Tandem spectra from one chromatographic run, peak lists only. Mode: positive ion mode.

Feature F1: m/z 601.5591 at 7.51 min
(83.0851 166), (109.1017 115), (115.0743 151), (121.1008 147), (125.0958 205), (135.1158 159), (149.1314 161), (153.1262 121)
(177.1660 162), (181.1575 138), (195.1730 124), (227.2002 118), (247.2431 619), (248.2444 209), (265.2520 999), (266.2538 156)
(283.2625 832), (284.2654 221)

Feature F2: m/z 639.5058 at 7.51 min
(251.0816 38), (293.1299 46), (321.2129 230), (322.2158 70), (325.2037 40), (339.2218 859), (340.2247 177), (345.2363 98)
(357.2305 999), (358.2339 222), (375.2368 127), (376.2518 41)

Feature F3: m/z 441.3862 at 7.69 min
(95.0854 998), (107.0850 877), (109.1009 719), (119.0852 663), (121.1008 999), (133.1005 747), (135.1159 969), (147.1165 643)
(149.1315 536), (159.1163 525), (161.1320 749), (163.1479 905), (175.1483 587), (177.1643 515), (189.1624 500), (203.1801 637)
(215.1785 553), (229.1938 794)

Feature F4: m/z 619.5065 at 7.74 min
(289.9452 56), (311.9478 39), (321.2393 257), (331.9533 100), (351.9602 86), (354.9376 43), (393.9711 201), (395.9705 48)
(413.9806 166), (415.9778 90), (455.9897 150), (457.9787 52), (475.9895 225), (477.9904 367), (478.9727 45), (540.0054 999)
(541.0065 103), (558.0144 237)

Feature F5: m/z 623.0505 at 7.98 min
(289.9464 60), (290.9256 50), (331.9516 66), (351.9603 46), (393.9680 169), (413.9768 85), (415.9710 171), (455.9848 114)
(457.9812 58), (475.9934 206), (477.9891 366), (478.9886 54), (540.0065 999), (541.0032 114), (558.0189 348)

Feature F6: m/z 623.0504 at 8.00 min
(329.9612 47), (331.9570 54), (351.9536 50), (353.9534 46), (373.9670 52), (393.9705 130), (413.9753 91), (415.9719 132)
(455.9858 171), (475.9948 182), (477.9913 378), (478.9916 64), (540.0062 999), (541.0093 137), (558.0152 289)

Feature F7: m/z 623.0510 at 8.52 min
(269.9376 56), (289.9414 46), (331.9493 50), (351.9620 72), (353.9529 75), (393.9724 153), (413.9757 184), (415.9704 121)
(455.9883 132), (457.9827 78), (475.9959 166), (477.9919 283), (478.9939 74), (540.0067 999), (541.0097 67), (558.0163 342)

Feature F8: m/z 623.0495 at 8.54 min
(289.9422 46), (331.9542 83), (351.9644 66), (353.9565 61), (393.9708 201), (413.9734 98), (415.9731 127), (455.9889 154)
(457.9849 54), (475.9937 214), (477.9893 352), (478.9944 52), (540.0071 999), (541.0109 110), (558.0190 358), (559.0174 52)

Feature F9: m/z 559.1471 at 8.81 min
(179.0735 610), (191.0730 599), (217.1574 662), (226.9503 662), (335.1776 957), (357.0677 999), (557.4561 778)

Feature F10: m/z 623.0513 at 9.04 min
(216.9244 47), (289.9410 64), (331.9545 85), (351.9626 82), (352.9450 52), (393.9702 205), (395.9680 60), (413.9761 92)
(415.9692 80), (455.9846 99), (457.9812 74), (475.9941 160), (476.9865 56), (477.9878 432), (478.9872 48), (540.0050 999)
(541.0107 72), (558.0179 382)

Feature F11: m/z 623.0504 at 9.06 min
(125.9930 57), (289.9420 46), (290.9279 44), (331.9569 73), (351.9584 70), (393.9687 179), (395.9629 46), (413.9765 116)
(415.9717 148), (455.9860 121), (457.9858 84), (475.9948 189), (477.9877 295), (478.9874 51), (540.0073 999), (541.0084 84)
(558.0168 393), (602.0235 47)

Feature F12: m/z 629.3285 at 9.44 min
(123.0413 709), (137.0588 443), (158.9681 400), (163.0702 270), (184.8947 247), (189.0850 333), (195.1005 306), (226.9510 266)
(249.1068 255), (253.1054 302), (267.1210 298), (281.0480 239), (309.1313 239), (355.0708 999), (357.0753 556), (360.1519 251)
(429.0984 239), (627.2957 306)

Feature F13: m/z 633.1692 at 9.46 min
(80.9486 374), (123.0413 409), (158.9634 615), (181.0837 482), (195.0993 448), (197.0769 748), (217.1228 281), (226.9507 999)
(233.1184 305), (237.1114 379), (249.1051 463), (323.1453 300), (326.8080 458), (356.0684 295), (362.8481 463), (598.8947 354)
(629.4807 399), (631.4602 374)

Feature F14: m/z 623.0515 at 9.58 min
(90.9768 46), (123.0417 74), (197.0766 44), (237.1093 46), (290.9260 51), (331.9564 131), (351.9589 43), (353.9563 40)
(393.9712 132), (413.9797 108), (415.9718 125), (455.9868 166), (475.9932 157), (477.9865 348), (540.0052 999), (541.0016 89)
(558.0168 242), (559.0213 41)

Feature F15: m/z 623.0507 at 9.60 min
(197.0780 55), (245.9410 52), (269.9380 59), (331.9536 85), (333.9471 52), (352.9404 51), (371.9712 48), (393.9699 278)
(413.9780 236), (414.9665 58), (415.9727 123), (455.9900 230), (457.9874 99), (475.9971 204), (477.9886 504), (540.0092 999)
(541.0099 70), (558.0186 368)

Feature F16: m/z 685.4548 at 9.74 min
(123.0406 511), (125.0220 385), (137.0517 390), (147.0002 327), (181.0834 643), (211.0923 454), (216.9230 999), (224.8799 379)
(226.9471 488), (237.1085 551), (253.1009 540), (260.1256 459), (295.1485 385), (319.2237 436), (385.1849 362), (397.1829 379)
(465.7772 368), (682.3453 356)

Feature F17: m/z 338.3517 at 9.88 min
(69.0703 818), (71.0850 314), (79.0539 395), (81.0696 733), (83.0855 999), (86.0596 322), (93.0691 673), (95.0848 858)
(97.0637 773), (97.1008 751), (100.0749 777), (107.0850 600), (109.1011 394), (111.0800 538), (114.0911 326), (121.1008 588)
(135.1168 609), (149.1322 439)

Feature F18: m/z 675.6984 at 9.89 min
(95.0851 57), (97.1017 46), (111.1165 38), (121.1021 38), (128.1067 49), (135.1167 66), (167.1433 42), (184.1703 38)
(198.1827 38), (200.9519 47), (268.2625 40), (303.3050 124), (304.3069 49), (321.3156 261), (322.3187 40), (338.3416 999)
(339.3451 242), (340.3505 41)

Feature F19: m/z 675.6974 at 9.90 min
(83.0849 53), (95.0844 35), (97.1004 64), (109.1021 36), (114.0910 45), (121.1024 59), (128.1096 48), (142.1240 48)
(153.1264 45), (156.1377 42), (184.1715 38), (254.2464 51), (282.2802 36), (303.3044 166), (321.3149 300), (322.3198 69)
(338.3414 999), (339.3440 223)

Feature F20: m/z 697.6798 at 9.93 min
(90.9743 42), (164.0763 47), (207.0992 47), (218.9200 44), (221.1127 53), (226.9513 204), (235.1284 41), (237.1124 41)
(238.1129 45), (251.1261 73), (295.1443 52), (309.1645 51), (353.1536 54), (360.3231 999), (361.3214 147), (362.9243 42)
(365.1988 68), (367.1733 55)

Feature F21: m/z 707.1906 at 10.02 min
(64.9772 245), (90.9768 418), (123.0401 373), (137.0570 562), (177.0885 264), (195.1033 253), (200.9541 871), (211.0889 320)
(216.9251 411), (223.0937 249), (226.9515 999), (237.1127 517), (253.1359 445), (268.1509 245), (277.1371 271), (367.1693 347)
(551.3381 351), (664.3675 268)

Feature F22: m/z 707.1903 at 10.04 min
(123.0390 710), (124.0487 306), (153.0506 212), (158.9657 367), (184.8901 249), (193.0815 215), (200.9524 999), (209.0784 246)
(216.9184 310), (226.9498 969), (237.1109 266), (265.1033 296), (268.1250 252), (310.8353 232), (341.1950 242), (351.1707 279)
(369.1882 256), (504.7943 229)

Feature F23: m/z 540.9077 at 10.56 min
(181.0800 76), (195.0963 68), (197.0826 93), (200.9512 999), (209.0775 75), (216.9216 115), (226.9488 207), (237.1121 75)
(251.1331 71), (256.2643 99), (295.1190 98), (295.1570 82), (309.1308 108), (319.1925 95), (336.9279 148), (349.1980 73)
(539.2515 79), (539.2846 209)

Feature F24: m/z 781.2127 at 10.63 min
(121.0631 229), (137.0560 697), (158.9658 451), (193.0817 274), (200.9519 298), (216.9250 766), (221.1157 267), (223.1009 229)
(226.9512 999), (235.1332 264), (237.1129 392), (312.1562 246), (325.1254 229), (365.1577 388), (437.8718 385), (447.9189 229)
(477.2029 291), (779.5161 378)

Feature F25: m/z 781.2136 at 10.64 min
(90.9766 138), (123.0391 157), (158.9631 285), (193.0841 178), (195.0989 198), (197.0782 144), (200.9503 157), (216.9226 487)
(218.9209 151), (226.9485 999), (237.1120 151), (267.1192 177), (284.9126 153), (323.1476 159), (371.1458 147), (529.4504 147)
(719.5233 147), (777.5897 138)

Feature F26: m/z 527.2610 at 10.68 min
(83.0601 376), (90.9767 999), (123.0411 907), (158.9617 991), (162.9953 272), (197.0764 765), (200.9455 481), (209.0780 456)
(221.1142 305), (237.1063 364), (249.1080 301), (251.1189 385), (252.8748 560), (255.0177 322), (267.1223 464), (279.1236 309)
(281.1321 284), (525.2852 757)

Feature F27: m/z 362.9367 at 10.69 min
(90.9762 999), (123.0406 65), (158.9625 585), (191.0651 94), (193.0819 63), (194.0898 65), (221.1128 63), (225.0756 68)
(226.9502 310), (251.0865 75), (263.1676 71), (277.1453 102), (303.1589 77), (307.1496 140), (360.3298 66), (361.1543 138)
(361.2388 65), (361.2703 127)

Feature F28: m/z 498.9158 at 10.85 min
(80.9490 49), (90.9758 258), (123.0400 121), (158.9637 553), (161.0174 45), (179.0663 44), (181.0832 91), (209.0813 85)
(226.9506 999), (227.9509 44), (235.1312 55), (237.1061 115), (253.1021 41), (309.1668 41), (351.1730 43), (367.1740 62)
(369.1841 42), (497.2341 91)

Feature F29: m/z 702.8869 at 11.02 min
(90.9741 49), (123.0415 61), (125.0183 56), (158.9631 197), (193.0816 54), (197.0778 47), (200.9492 51), (211.0842 42)
(221.1166 45), (226.9504 999), (237.1079 75), (238.0735 36), (294.9364 50), (311.1449 84), (362.9262 128), (556.8773 40)
(641.5884 42), (699.3950 36)

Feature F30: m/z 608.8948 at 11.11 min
(191.0684 83), (195.0648 88), (200.9505 999), (221.1135 83), (226.9492 78), (253.1030 66), (263.1603 76), (265.1125 61)
(268.9376 81), (294.1414 61), (295.1579 80), (309.1647 127), (325.1595 91), (336.9254 459), (404.9126 121), (472.9032 105)
(605.4255 70), (607.3128 117)

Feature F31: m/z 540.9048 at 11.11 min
(123.0451 83), (165.0541 47), (181.0822 131), (193.0783 54), (195.0961 66), (197.0807 60), (200.9511 999), (216.9209 45)
(218.9175 72), (226.9516 57), (237.1103 55), (238.1125 61), (253.1390 55), (280.8936 53), (295.1548 106), (336.9256 325)
(404.9279 67), (539.2778 253)

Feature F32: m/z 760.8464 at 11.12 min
(137.0573 75), (158.9618 241), (193.0752 70), (200.9501 120), (209.0760 72), (216.9220 242), (226.9518 999), (227.9551 70)
(237.1070 80), (239.0843 95), (267.1145 73), (352.8968 251), (354.8933 155), (362.9316 170), (420.8825 337), (422.8867 73)
(488.8724 89), (758.6279 77)

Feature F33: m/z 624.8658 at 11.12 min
(90.9767 24), (123.0404 22), (158.9607 35), (200.9527 41), (216.9215 64), (218.9192 25), (221.1152 31), (226.9514 87)
(393.9711 52), (457.9739 23), (475.9923 31), (477.9855 50), (540.0060 128), (558.0085 30), (622.0284 999), (623.0311 216)

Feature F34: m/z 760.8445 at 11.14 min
(90.9769 99), (153.0511 126), (195.0944 87), (200.9515 135), (209.0743 80), (216.9213 351), (218.9220 80), (226.9515 999)
(237.1053 91), (281.1356 133), (336.9300 97), (352.8973 344), (354.8965 162), (362.9232 103), (420.8893 261), (422.8889 112)
(425.2080 100), (698.6501 85)

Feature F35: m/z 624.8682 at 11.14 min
(158.9636 28), (216.9212 35), (218.9203 21), (226.9513 121), (237.1115 22), (295.1502 26), (337.1613 21), (393.9715 30)
(413.9762 20), (477.9921 48), (540.0079 136), (558.0173 24), (622.0290 999), (623.0289 176)

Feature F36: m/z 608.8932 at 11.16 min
(121.0622 51), (123.0416 149), (158.9628 46), (181.0810 77), (184.8915 52), (195.0996 58), (200.9524 999), (216.9207 69)
(225.0694 51), (226.9484 47), (227.1227 48), (237.1097 173), (295.1524 46), (305.1319 53), (323.1371 55), (336.9260 192)
(347.2533 50), (607.3688 56)

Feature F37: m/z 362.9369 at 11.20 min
(90.9764 999), (91.9812 41), (124.0412 36), (158.9635 824), (179.1105 35), (184.8877 38), (193.0802 44), (195.0628 35)
(226.9506 265), (235.0936 36), (239.8504 37), (277.1393 57), (295.1187 83), (303.1613 38), (307.1207 62), (307.1520 63)
(361.2337 97), (361.2715 63)

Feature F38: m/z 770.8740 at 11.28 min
(90.9752 83), (103.0115 93), (137.0570 165), (158.9629 147), (179.0663 84), (200.9511 170), (226.9514 999), (237.1068 69)
(251.0899 70), (294.9377 138), (311.1523 63), (362.9232 280), (409.2281 64), (430.9115 245), (498.8353 63), (511.2567 74)
(703.4053 72), (767.7263 66)

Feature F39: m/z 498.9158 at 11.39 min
(90.9755 175), (123.0402 118), (158.9634 468), (179.0680 52), (193.0837 43), (197.0805 74), (226.9509 999), (227.9515 34)
(237.1081 73), (253.1034 62), (265.1028 37), (265.1367 32), (294.9381 32), (351.1750 44), (369.1869 45), (496.2610 36)
(497.2304 64), (497.2731 33)

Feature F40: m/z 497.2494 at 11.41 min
(83.0613 103), (90.9764 861), (123.0425 179), (132.9851 118), (137.0560 75), (151.0731 100), (158.9621 999), (193.0826 86)
(209.0745 84), (226.9516 548), (235.1274 112), (237.1098 72), (251.1220 81), (253.1038 95), (253.1423 74), (267.1185 81)
(295.1501 98), (495.2490 79)

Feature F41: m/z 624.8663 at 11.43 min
(90.9749 29), (123.0424 47), (158.9617 29), (200.9510 27), (216.9216 56), (226.9502 87), (237.1096 31), (331.9553 24)
(393.9699 46), (455.9824 24), (475.9962 28), (477.9847 55), (540.0065 128), (541.0117 20), (558.0075 30), (622.0284 999)
(623.0355 155)

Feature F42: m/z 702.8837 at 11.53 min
(90.9752 91), (123.0396 53), (158.9643 139), (179.0663 41), (195.0994 65), (200.9499 121), (209.0787 67), (216.9234 110)
(226.9511 999), (227.9560 40), (237.1096 40), (294.9387 63), (362.9255 115), (430.9113 96), (699.5942 47), (700.5544 57)
(700.6149 40), (701.3783 70)

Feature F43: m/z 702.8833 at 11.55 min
(90.9767 103), (123.0401 67), (137.0551 85), (158.9620 149), (181.0836 32), (200.9528 43), (211.0992 34), (226.9510 999)
(227.9555 73), (228.9510 28), (235.1243 37), (237.1112 54), (293.1317 30), (294.9427 82), (362.9240 191), (430.9148 81)
(699.5698 34), (700.5596 36)

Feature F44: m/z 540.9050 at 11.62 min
(90.9747 91), (123.0387 73), (137.0559 63), (158.9655 154), (166.0650 67), (179.0698 83), (181.0821 131), (193.0816 82)
(200.9516 999), (205.0440 104), (205.0776 63), (237.1077 156), (253.1019 115), (256.2568 98), (279.1518 78), (293.1743 128)
(307.1140 70), (336.9283 177)

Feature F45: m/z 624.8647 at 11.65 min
(123.0394 26), (158.9642 29), (216.9232 43), (226.9512 130), (455.9858 26), (477.9848 25), (540.0079 128), (540.9997 24)
(558.0195 22), (622.0303 999), (623.0327 142)

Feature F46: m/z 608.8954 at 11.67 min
(123.0452 98), (137.0552 37), (158.9629 57), (164.0819 33), (181.0876 49), (195.1069 40), (200.9515 999), (201.9544 45)
(205.0445 50), (226.9537 118), (237.1076 54), (265.1016 91), (322.2069 33), (323.1444 44), (323.1794 33), (336.1877 37)
(336.9287 136), (605.4194 48)

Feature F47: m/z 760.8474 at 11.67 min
(90.9758 146), (103.0122 108), (123.0381 81), (158.9633 105), (200.9537 196), (216.9218 296), (218.9175 87), (223.0934 72)
(226.9514 999), (294.9406 115), (336.9265 66), (351.1861 64), (352.8969 275), (353.9122 76), (362.9328 152), (420.8844 195)
(488.8700 72), (489.8801 66)

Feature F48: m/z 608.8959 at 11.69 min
(64.9755 54), (90.9757 68), (121.0636 57), (123.0418 54), (158.9617 76), (181.0833 101), (195.1052 58), (200.9516 999)
(226.9518 138), (237.1098 60), (251.1278 61), (265.1008 35), (291.1612 39), (295.1475 35), (307.1531 45), (336.9259 131)
(337.1734 37), (365.1515 40)

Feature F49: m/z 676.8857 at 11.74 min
(64.9762 68), (123.0431 59), (158.9639 92), (163.0731 64), (175.9557 57), (181.0853 57), (197.0783 67), (200.9520 999)
(209.0787 87), (216.9203 71), (226.9505 350), (277.1406 58), (280.8931 70), (289.0103 58), (293.1294 91), (336.9262 257)
(339.0521 70), (345.0986 56)

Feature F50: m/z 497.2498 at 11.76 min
(83.0593 97), (90.9770 708), (123.0389 151), (137.0551 82), (158.9628 999), (177.0909 88), (179.0659 69), (181.0811 69)
(209.0757 74), (221.1121 79), (223.0932 96), (226.9514 501), (235.1359 74), (237.1123 81), (251.0921 88), (251.1253 95)
(318.7950 74), (336.7941 78)

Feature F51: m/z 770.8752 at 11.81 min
(83.0598 71), (90.9781 146), (123.0410 138), (145.0249 64), (158.9640 256), (200.9501 87), (211.0956 96), (216.9233 87)
(218.9200 90), (226.9521 999), (228.9555 84), (251.1296 74), (294.9362 115), (336.9232 66), (362.9285 329), (420.8906 70)
(430.9124 317), (767.6689 75)

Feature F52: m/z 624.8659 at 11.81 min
(123.0413 28), (179.0670 33), (209.0771 20), (216.9203 34), (218.9183 20), (226.9504 107), (237.1151 22), (393.9686 25)
(475.9986 21), (540.0049 80), (558.0123 35), (622.0274 999), (623.0334 193)

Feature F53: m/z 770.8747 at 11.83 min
(123.0410 92), (132.9878 68), (158.9637 61), (181.0826 69), (193.0855 85), (197.0773 59), (200.9511 124), (216.9197 71)
(226.9513 999), (237.1103 66), (263.1649 64), (294.9348 121), (295.1524 96), (362.9256 392), (367.1702 65), (425.2141 59)
(430.9128 284), (767.6470 58)

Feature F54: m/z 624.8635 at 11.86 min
(90.9761 30), (123.0413 38), (158.9633 70), (200.9534 26), (216.9204 78), (223.0964 42), (226.9490 92), (277.1375 26)
(416.9647 21), (455.9811 22), (475.9963 50), (477.9923 45), (540.0079 136), (541.0098 33), (558.0060 23), (622.0276 999)
(623.0350 170)

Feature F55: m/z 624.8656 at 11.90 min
(90.9762 25), (137.0566 20), (158.9608 42), (200.9503 48), (216.9216 87), (218.9187 21), (226.9511 130), (253.1021 30)
(477.9845 33), (540.0026 52), (541.0194 23), (558.0076 35), (622.0294 999), (623.0308 146)

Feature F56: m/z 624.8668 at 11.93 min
(90.9754 20), (123.0388 39), (158.9632 35), (193.0853 24), (216.9210 66), (226.9512 175), (323.1357 23), (393.9703 29)
(455.9934 38), (475.9904 27), (477.9956 45), (540.0063 124), (540.9993 24), (558.0134 38), (622.0291 999), (623.0312 207)

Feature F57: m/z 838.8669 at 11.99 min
(158.9641 87), (209.0799 70), (216.9214 183), (226.9521 995), (294.9367 208), (295.1523 92), (311.1559 88), (336.9285 152)
(362.9255 532), (369.1884 71), (404.9229 100), (420.8763 100), (430.8564 74), (430.9122 999), (440.8159 70), (498.9018 170)
(566.8864 177), (835.4689 72)

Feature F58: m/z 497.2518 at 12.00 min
(90.9761 566), (123.0404 281), (149.0620 84), (158.9641 999), (177.0874 66), (181.0841 87), (191.0678 69), (195.0602 81)
(195.0951 88), (197.0756 94), (221.1130 99), (226.9501 497), (235.0957 74), (235.1288 65), (295.1499 107), (311.1443 73)
(365.1903 61), (407.2031 62)

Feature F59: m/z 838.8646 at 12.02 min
(90.9770 60), (119.0047 88), (123.0400 94), (179.0646 64), (200.9517 91), (216.9223 70), (226.9499 999), (294.9354 279)
(296.9880 65), (323.1483 84), (349.1593 65), (362.9254 928), (365.1915 116), (420.8860 73), (430.9116 803), (472.9089 62)
(498.8947 123), (566.8895 127)

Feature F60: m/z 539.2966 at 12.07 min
(64.9771 88), (90.9765 124), (123.0414 166), (165.0857 84), (177.0885 87), (193.0895 78), (195.0987 84), (200.9522 999)
(209.0787 84), (226.9497 140), (237.1050 88), (251.1254 93), (256.2625 271), (293.1311 83), (309.1304 73), (309.1619 84)
(311.2969 141), (537.2760 102)

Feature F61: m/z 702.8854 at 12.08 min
(78.9762 28), (90.9757 64), (123.0396 37), (137.0577 29), (158.9637 115), (179.0656 27), (200.9536 81), (209.0792 73)
(216.9228 50), (226.9507 999), (227.9538 42), (228.9526 26), (235.1274 33), (294.9425 49), (362.9265 147), (430.9125 80)
(699.5990 56), (700.6460 28)

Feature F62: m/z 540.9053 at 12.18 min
(64.9758 150), (90.9721 70), (123.0417 227), (132.9852 55), (181.0851 132), (200.9520 999), (205.0402 51), (209.0809 104)
(226.9507 68), (235.0956 62), (235.1286 76), (237.1067 65), (256.2632 142), (267.1186 65), (293.1359 50), (295.1473 83)
(336.9206 92), (539.2822 68)

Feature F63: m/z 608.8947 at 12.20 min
(64.9781 71), (123.0429 73), (132.9884 42), (158.9640 90), (181.0857 99), (191.0707 80), (200.9518 999), (226.9512 134)
(235.0919 60), (237.1095 44), (251.1235 42), (291.1590 84), (293.1374 54), (295.1534 52), (336.9236 216), (337.1947 50)
(349.1624 67), (391.2557 42)

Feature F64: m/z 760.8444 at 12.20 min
(90.9759 53), (123.0432 105), (158.9631 128), (197.0823 66), (200.9513 140), (216.9217 368), (218.9228 133), (226.9507 999)
(309.1712 110), (311.1442 65), (335.1830 72), (352.8962 346), (354.8943 101), (362.9244 162), (420.8832 145), (430.9137 80)
(571.2865 58), (757.6829 65)

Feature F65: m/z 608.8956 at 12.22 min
(64.9766 51), (80.9477 44), (123.0428 38), (147.0017 40), (158.9642 80), (193.0830 42), (195.0984 94), (197.0778 85)
(200.9510 999), (209.0786 53), (216.9239 44), (237.1104 44), (283.1093 39), (321.1333 41), (336.9247 186), (349.1553 35)
(605.3537 35), (606.4294 44)

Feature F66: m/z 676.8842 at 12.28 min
(64.9785 96), (90.9788 85), (107.9639 70), (123.0387 64), (179.0659 59), (193.0849 63), (195.1014 64), (196.1085 70)
(197.0812 90), (200.9517 999), (226.9513 357), (237.1075 74), (265.1051 92), (295.1555 84), (335.1813 66), (336.9240 405)
(404.9176 93), (613.5616 67)

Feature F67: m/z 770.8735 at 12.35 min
(123.0401 93), (137.0579 50), (158.9637 132), (218.9202 93), (226.9515 999), (237.1075 137), (243.9440 66), (253.1016 97)
(267.1325 50), (294.9526 54), (311.1499 58), (336.9194 72), (362.9276 470), (363.9265 88), (430.9150 246), (566.8882 68)
(767.7378 50), (768.7238 51)

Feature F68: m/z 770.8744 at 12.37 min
(90.9778 57), (158.9642 125), (200.9546 60), (211.0908 45), (216.9200 68), (217.0819 44), (218.9155 41), (226.9504 999)
(237.1042 83), (267.1168 88), (294.9438 65), (295.1473 49), (298.9727 117), (309.1659 45), (352.8969 54), (362.9264 318)
(368.8849 71), (430.9135 224)

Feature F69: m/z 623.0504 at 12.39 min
(90.9742 134), (123.0417 158), (158.9632 369), (200.9523 156), (216.9225 288), (218.9180 97), (226.9507 765), (237.1088 118)
(285.0060 137), (307.1488 127), (312.0030 92), (351.1765 123), (352.8985 159), (455.9862 209), (475.9937 211), (477.9875 551)
(540.0071 999), (558.0193 227)

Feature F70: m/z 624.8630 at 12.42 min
(90.9754 25), (137.0571 34), (158.9634 41), (216.9229 30), (226.9513 87), (393.9680 32), (455.9850 22), (477.9891 50)
(540.0064 102), (558.0085 33), (622.0285 999), (623.0311 159)

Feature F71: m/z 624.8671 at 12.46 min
(158.9631 36), (200.9530 48), (216.9217 61), (218.9165 24), (226.9512 124), (237.1060 22), (475.9959 23), (477.9867 48)
(540.0131 78), (622.0276 999), (623.0312 203)

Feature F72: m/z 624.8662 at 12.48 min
(158.9613 46), (200.9518 28), (216.9229 68), (226.9501 132), (475.9914 28), (477.9879 56), (540.0063 147), (558.0153 32)
(622.0287 999), (623.0322 144)

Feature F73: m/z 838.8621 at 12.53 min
(158.9607 114), (181.0809 124), (200.9502 98), (226.9511 999), (228.9581 58), (237.1504 68), (293.1354 65), (294.9388 193)
(295.1486 54), (336.9277 92), (352.8974 67), (362.9249 682), (394.8823 56), (430.9158 858), (439.1849 55), (498.9030 61)
(540.8903 56), (566.8876 145)

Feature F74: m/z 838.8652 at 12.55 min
(158.9659 146), (159.0362 61), (216.9231 109), (221.1178 66), (226.9519 971), (283.1140 81), (294.9382 276), (295.1569 61)
(296.9374 61), (297.1231 63), (298.9659 56), (362.9268 840), (363.9180 61), (430.9131 999), (431.9144 90), (483.2628 79)
(498.8991 274), (566.8989 128)

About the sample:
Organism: Homo sapiens
Acquired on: maXis
Study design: Stool and serum metabolomes of patients with inflammatory bowel disease (Crohn's disease, ulcerative colitis) and healthy controls were profiled by untargeted LC-MS/MS. The design compares disease groups and sample types to find molecular signatures of Crohn's disease location and severity.
Sample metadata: material: feces; clinical group: inflammatory bowel disease
Study: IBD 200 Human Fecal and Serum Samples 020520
